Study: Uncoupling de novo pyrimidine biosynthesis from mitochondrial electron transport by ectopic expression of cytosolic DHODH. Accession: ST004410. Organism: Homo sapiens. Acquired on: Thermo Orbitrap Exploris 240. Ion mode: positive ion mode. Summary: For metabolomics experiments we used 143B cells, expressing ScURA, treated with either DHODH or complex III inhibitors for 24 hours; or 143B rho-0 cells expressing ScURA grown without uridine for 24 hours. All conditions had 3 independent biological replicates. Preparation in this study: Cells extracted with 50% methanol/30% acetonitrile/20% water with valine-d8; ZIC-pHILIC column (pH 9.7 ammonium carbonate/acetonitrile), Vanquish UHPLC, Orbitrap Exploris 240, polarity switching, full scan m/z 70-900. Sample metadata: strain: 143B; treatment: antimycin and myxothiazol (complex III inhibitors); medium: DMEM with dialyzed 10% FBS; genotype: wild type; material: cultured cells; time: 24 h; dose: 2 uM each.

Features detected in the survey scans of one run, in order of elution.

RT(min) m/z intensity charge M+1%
14.28 292.876 4.3e5 - -
14.28 494.838 8.3e4 - -
14.28 129.138 8.1e4 - -
14.30 274.900 6.9e5 - -
14.30 212.033 3.9e5 - -
14.30 158.165 2.5e5 - -
14.30 185.115 1.5e5 - -
14.31 75.201 2.3e5 - -
14.31 560.810 2.2e5 - -
14.31 202.921 1.6e5 - -
14.31 84.964 1.1e5 - -
14.33 68.728 4.7e5 - -
14.33 72.081 1.7e5 - -
14.33 234.900 1.4e5 - -
14.34 128.946 3.3e5 - -
14.34 398.840 3.1e5 - -
14.34 210.943 2.4e5 - -
14.34 644.792 1.6e5 - -
14.34 614.828 1.6e5 - -
14.36 234.911 1.0e6 - -
14.36 340.871 4.0e5 - -
14.36 827.743 2.9e5 - -
14.36 142.967 2.3e5 - -
14.36 234.932 2.3e5 - -
14.36 95.219 2.0e5 - -
14.36 516.846 1.9e5 - -
14.36 658.793 1.9e5 - -
14.36 578.846 1.8e5 - -
14.36 215.089 1.5e5 - -
14.36 226.936 1.5e5 - -
14.37 61.423 8.3e5 - -
14.37 442.875 3.6e5 - -
14.37 834.787 3.5e5 - -
14.37 88.979 2.6e5 - -
14.37 245.099 2.2e5 - -
14.37 201.073 2.1e5 - -
14.39 274.900 1.1e6 - -
14.39 801.815 1.0e6 - -
14.39 106.972 6.1e5 - -
14.39 168.941 4.5e5 - -
14.39 504.849 4.5e5 - -
14.39 297.921 3.1e5 - -
14.39 626.304 2.9e5 - -
14.39 794.268 2.3e5 - -
14.39 129.139 1.6e5 - -
14.39 780.829 1.6e5 - -
14.39 438.833 1.6e5 - -
14.40 68.728 5.3e5 - -
14.40 274.936 5.2e5 - -
14.40 551.339 4.1e5 - -
14.40 128.948 4.0e5 - -
14.40 234.929 3.7e5 - -
14.40 274.925 3.6e5 - -
14.40 700.798 3.1e5 - -
14.40 332.869 2.7e5 - -
14.40 340.901 2.4e5 - -
14.40 520.339 2.4e5 - -
14.40 517.865 2.3e5 - -
14.40 111.712 1.5e5 - -
14.42 781.305 9.1e5 - -
14.42 234.908 6.9e5 - -
14.42 761.295 5.6e5 - -
14.42 635.322 5.3e5 - -
14.42 359.896 5.2e5 - -
14.42 616.815 4.7e5 - -
14.42 646.313 3.5e5 - -
14.42 360.897 3.3e5 - -
14.42 77.644 2.9e5 - -
14.42 234.904 2.5e5 - -
14.42 209.942 2.3e5 - -
14.42 274.929 1.9e5 - -
14.42 128.942 1.7e5 - -
14.44 625.803 1.3e6 - -
14.44 234.910 1.2e6 - -
14.44 854.296 1.2e6 - -
14.44 817.721 9.8e5 - -
14.44 784.734 9.0e5 - -
14.44 594.833 5.3e5 - -
14.44 615.313 4.2e5 - -
14.44 464.871 2.1e5 - -
14.44 171.062 2.0e5 - -
14.44 658.757 2.0e5 - -
14.44 100.721 1.4e5 - -
14.44 888.714 1.4e5 - -
14.45 843.305 8.5e5 2 82
14.45 549.869 8.2e5 - -
14.45 708.313 8.2e5 - -
14.45 572.820 8.2e5 - -
14.45 793.766 7.5e5 - -
14.45 572.851 7.5e5 - -
14.45 862.812 7.5e5 - -
14.45 837.716 6.6e5 - -
14.45 728.823 6.2e5 - -
14.45 613.340 6.0e5 - -
14.45 689.775 5.8e5 - -
14.45 719.304 4.9e5 2 74
14.45 675.841 4.8e5 - -
14.45 79.648 4.0e5 - -
14.45 822.742 3.4e5 - -
14.45 814.778 2.7e5 - -
14.45 752.277 2.1e5 - -
14.45 531.330 2.1e5 - -
14.45 486.874 2.0e5 - -
14.45 721.277 1.9e5 - -
14.45 540.850 1.7e5 - -
14.45 129.052 1.6e5 - -
14.45 706.840 1.3e5 - -
14.45 79.725 1.2e5 - -
14.47 519.837 1.3e6 - -
14.47 274.918 1.2e6 - -
14.47 234.924 1.1e6 - -
14.47 709.784 1.0e6 - -
14.47 663.847 9.3e5 - -
14.47 169.949 9.3e5 - -
14.47 770.814 8.1e5 - -
14.47 340.893 6.3e5 - -
14.47 593.807 6.1e5 - -
14.47 656.833 5.9e5 - -
14.47 477.846 5.6e5 - -
14.47 550.869 5.4e5 - -
14.47 700.767 4.8e5 - -
14.47 621.856 4.4e5 - -
14.47 699.295 3.2e5 - -
14.47 783.277 2.4e5 - -
14.47 790.322 2.4e5 - -
14.47 315.906 2.3e5 - -
14.47 84.533 1.6e5 - -
14.48 130.958 1.3e6 - -
14.48 72.759 5.9e5 - -
14.48 226.925 5.5e5 - -
14.48 885.296 5.4e5 - -
14.48 848.722 4.1e5 - -
14.48 635.822 3.6e5 - -
14.48 562.331 3.0e5 - -
14.48 298.922 2.8e5 - -
14.48 699.771 2.0e5 - -
14.48 90.201 1.9e5 - -
14.50 747.830 1.0e6 - -
14.50 759.322 9.8e5 2 53
14.50 831.812 7.2e5 - -
14.50 834.287 6.6e5 - -
14.50 340.868 5.5e5 - -
14.50 634.852 5.3e5 - -
14.50 435.855 5.3e5 - -
14.50 68.312 5.1e5 - -
14.50 678.786 5.1e5 - -
14.50 845.277 5.0e5 - -
14.50 795.739 4.0e5 - -
14.50 70.755 4.0e5 - -
14.50 712.259 3.6e5 - -
14.50 65.867 3.3e5 - -
14.50 838.218 2.3e5 - -
14.50 455.864 2.2e5 - -
14.50 732.255 1.9e5 - -
14.50 94.866 1.5e5 - -
14.51 61.423 1.1e6 - -
14.51 731.752 1.1e6 - -
14.51 739.814 1.1e6 - -
14.51 594.801 1.1e6 - -
14.51 426.869 8.4e5 - -
14.51 624.331 7.8e5 2 56
14.51 789.821 7.5e5 - -
14.51 866.758 7.5e5 - -
14.51 317.916 7.2e5 - -
14.51 582.339 6.6e5 - -
14.51 717.331 6.6e5 - -
14.51 835.758 6.2e5 - -
14.51 65.870 6.0e5 - -
14.51 846.748 5.4e5 - -
14.51 168.951 5.4e5 - -
14.51 866.732 5.2e5 - -
14.51 657.304 4.9e5 2 46
14.51 890.700 3.8e5 - -
14.51 638.797 3.7e5 - -
14.51 753.748 3.5e5 - -
14.51 82.090 3.4e5 - -
14.51 604.321 3.3e5 2 80
14.51 710.286 3.2e5 - -
14.51 77.644 3.0e5 - -
14.51 741.286 2.8e5 - -
14.51 95.219 2.7e5 - -
14.51 91.422 2.3e5 - -
14.51 688.805 2.2e5 - -
14.51 73.980 1.6e5 - -
14.51 106.216 1.5e5 - -
14.51 64.649 1.4e5 - -
14.51 68.093 1.4e5 - -
14.53 770.314 1.2e6 - -
14.53 728.322 1.1e6 - -
14.53 740.784 1.1e6 - -
14.53 801.314 9.1e5 - -
14.53 824.767 8.2e5 - -
14.53 212.936 7.7e5 - -
14.53 63.428 7.6e5 - -
14.53 750.305 7.6e5 2 50
14.53 170.950 7.1e5 - -
14.53 688.304 6.3e5 - -
14.53 865.287 6.1e5 - -
14.53 773.757 5.4e5 - -
14.53 606.295 5.2e5 - -
14.53 761.796 5.0e5 - -
14.53 60.985 5.0e5 - -
14.53 75.201 4.7e5 - -
14.53 802.816 4.0e5 - -
14.53 488.838 3.9e5 - -
14.53 542.321 3.9e5 - -
14.53 85.221 3.3e5 - -
14.53 659.276 3.0e5 - -
14.53 805.761 2.8e5 - -
14.53 668.295 2.8e5 2 81
14.53 463.873 2.6e5 - -
14.53 859.712 2.5e5 - -
14.53 832.314 2.3e5 - -
14.53 76.203 2.0e5 - -
14.53 85.535 1.9e5 - -
14.53 86.756 1.7e5 - -
14.53 77.205 1.7e5 - -
14.53 84.971 1.6e5 - -
14.53 78.646 1.4e5 - -
14.54 812.305 1.1e6 2 91
14.54 466.843 1.0e6 - -
14.54 554.815 8.7e5 - -
14.54 666.322 8.2e5 2 55
14.54 590.856 7.6e5 - -
14.54 423.880 5.5e5 - -
14.54 442.901 5.3e5 - -
14.54 292.921 5.0e5 - -
14.54 251.944 4.8e5 - -
14.54 730.295 4.7e5 - -
14.54 783.779 3.8e5 - -
14.54 122.058 2.3e5 - -
14.54 80.869 2.0e5 - -
14.54 584.813 1.9e5 - -
14.54 71.538 1.6e5 - -
14.54 69.314 1.5e5 - -
14.56 655.833 1.3e6 - -
14.56 274.902 1.3e6 - -
14.56 686.331 9.3e5 2 57
14.56 697.322 8.6e5 2 106
14.56 528.856 8.4e5 - -
14.56 792.296 8.1e5 - -
14.56 762.766 7.5e5 - -
14.56 572.807 7.3e5 - -
14.56 873.804 6.8e5 - -
14.56 885.797 5.9e5 - -
14.56 593.330 5.9e5 - -
14.56 70.316 5.4e5 - -
14.56 68.312 4.8e5 - -
14.56 226.926 4.8e5 - -
14.56 381.904 4.2e5 - -
14.56 571.349 4.1e5 - -
14.56 357.908 4.0e5 - -
14.56 633.349 3.9e5 - -
14.56 772.286 3.6e5 - -
14.56 401.898 3.5e5 - -
14.56 748.332 3.3e5 - -
14.56 211.952 3.3e5 - -
14.56 88.979 3.2e5 - -
14.56 740.816 3.2e5 - -
14.56 706.341 3.1e5 - -
14.56 540.348 3.1e5 - -
14.56 73.197 2.9e5 - -
14.56 679.272 2.6e5 - -
14.56 421.870 2.4e5 - -
14.56 245.099 2.4e5 - -
14.56 318.888 2.3e5 - -
14.56 111.712 2.1e5 - -
14.56 529.845 2.1e5 - -
14.56 127.969 1.7e5 - -
14.58 855.767 1.0e6 - -
14.58 497.855 9.0e5 - -
14.58 823.296 8.7e5 - -
14.58 705.839 8.5e5 - -
14.58 870.703 8.3e5 - -
14.58 644.340 7.4e5 - -
14.58 102.974 6.2e5 - -
14.58 168.941 5.8e5 - -
14.58 854.796 5.5e5 - -
14.58 602.349 5.4e5 2 67
14.58 803.286 5.1e5 2 58
14.58 380.858 5.1e5 - -
14.58 340.871 4.4e5 - -
14.58 105.988 4.4e5 - -
14.58 519.825 4.2e5 - -
14.58 446.826 3.9e5 - -
14.58 626.290 3.8e5 - -
14.58 517.865 3.7e5 - -
14.58 186.956 3.4e5 - -
14.58 413.861 3.0e5 - -
14.58 647.784 2.9e5 - -
14.58 743.760 2.6e5 - -
14.58 857.741 2.1e5 - -
14.58 201.073 2.1e5 - -
14.58 614.828 1.9e5 - -
14.58 874.306 1.8e5 - -
14.58 77.425 1.7e5 - -
14.58 67.874 1.7e5 - -
14.58 80.086 1.7e5 - -
14.59 583.811 1.2e6 - -
14.59 593.832 1.2e6 - -
14.59 234.911 1.1e6 - -
14.59 751.776 1.0e6 - -
14.59 499.828 8.9e5 - -
14.59 559.856 8.2e5 - -
14.59 886.767 8.0e5 - -
14.59 655.331 7.8e5 - -
14.59 637.796 7.4e5 - -
14.59 526.831 7.3e5 - -
14.59 781.805 5.9e5 - -
14.59 466.887 4.4e5 - -
14.59 173.078 4.3e5 - -
14.59 70.755 3.9e5 - -
14.59 877.749 3.3e5 - -
14.59 814.278 3.3e5 - -
14.59 248.931 3.2e5 - -
14.59 582.840 3.1e5 - -
14.59 765.241 2.5e5 - -
14.59 856.269 2.5e5 - -
14.59 128.944 2.4e5 - -
14.59 128.974 2.2e5 - -
14.61 739.313 1.0e6 - -
14.61 815.749 7.4e5 - -
14.61 466.855 6.2e5 - -
14.61 677.313 5.5e5 - -
14.61 876.278 5.0e5 - -
14.61 695.851 4.3e5 - -
14.61 896.287 3.1e5 - -
14.61 779.834 3.0e5 - -
14.61 382.904 2.2e5 - -
14.61 234.934 1.9e5 - -
14.61 570.832 1.8e5 - -
14.62 675.340 5.1e5 - -
14.62 217.104 3.9e5 - -
14.62 613.781 3.1e5 - -
14.62 717.774 2.9e5 - -
14.62 578.834 2.9e5 - -
14.62 675.783 2.7e5 - -
14.62 824.797 2.2e5 - -
14.64 684.798 8.4e5 - -
14.64 746.799 8.3e5 - -
14.64 620.825 7.2e5 - -
14.64 715.799 6.4e5 - -
14.64 611.807 5.2e5 - -
14.64 622.798 5.2e5 - -
14.64 757.790 5.1e5 - -
14.64 841.772 5.1e5 - -
14.64 872.772 4.5e5 - -
14.64 168.951 3.5e5 - -
14.64 719.744 3.4e5 - -
14.64 569.815 2.9e5 - -
14.65 735.808 1.2e6 - -
14.65 777.799 1.2e6 - -
14.65 819.790 1.2e6 - -
14.65 788.790 1.1e6 - -
14.65 704.808 9.8e5 - -
14.65 766.808 8.6e5 - -
14.65 830.780 8.4e5 - -
14.65 673.808 7.8e5 - -
14.65 693.817 7.7e5 - -
14.65 861.781 7.6e5 - -
14.65 589.825 6.9e5 - -
14.65 631.816 6.4e5 - -
14.65 850.790 6.4e5 - -
14.65 808.799 6.1e5 - -
14.65 726.792 5.8e5 - -
14.65 724.817 5.7e5 - -
14.65 799.780 5.3e5 - -
14.65 128.958 4.9e5 - -
14.65 600.816 4.8e5 - -
14.65 695.789 4.7e5 - -
14.65 682.825 4.6e5 - -
14.65 609.834 4.5e5 - -
14.65 779.772 3.3e5 - -
14.65 892.781 3.3e5 - -
14.65 852.763 3.2e5 - -
14.65 883.763 3.1e5 - -
14.65 768.781 3.0e5 - -
14.65 633.791 2.6e5 - -
14.65 686.758 2.5e5 - -
14.65 778.301 2.1e5 - -
14.65 747.301 1.9e5 - -
14.65 261.131 1.7e5 - -
14.67 662.816 9.9e5 - -
14.67 651.825 8.7e5 - -
14.67 785.786 5.4e5 - -
14.67 642.811 4.8e5 - -
14.67 723.786 4.7e5 - -
14.67 714.742 3.8e5 - -
14.67 640.834 3.2e5 - -
14.67 549.807 3.2e5 - -
14.67 653.798 3.2e5 - -
14.67 650.794 2.5e5 - -
14.67 736.310 2.3e5 - -
14.67 759.766 2.2e5 - -
14.67 619.794 1.9e5 - -
14.67 823.738 1.7e5 - -
14.68 714.767 1.3e6 - -
14.68 674.749 1.3e6 - -
14.68 652.767 1.3e6 - -
14.68 754.786 1.1e6 - -
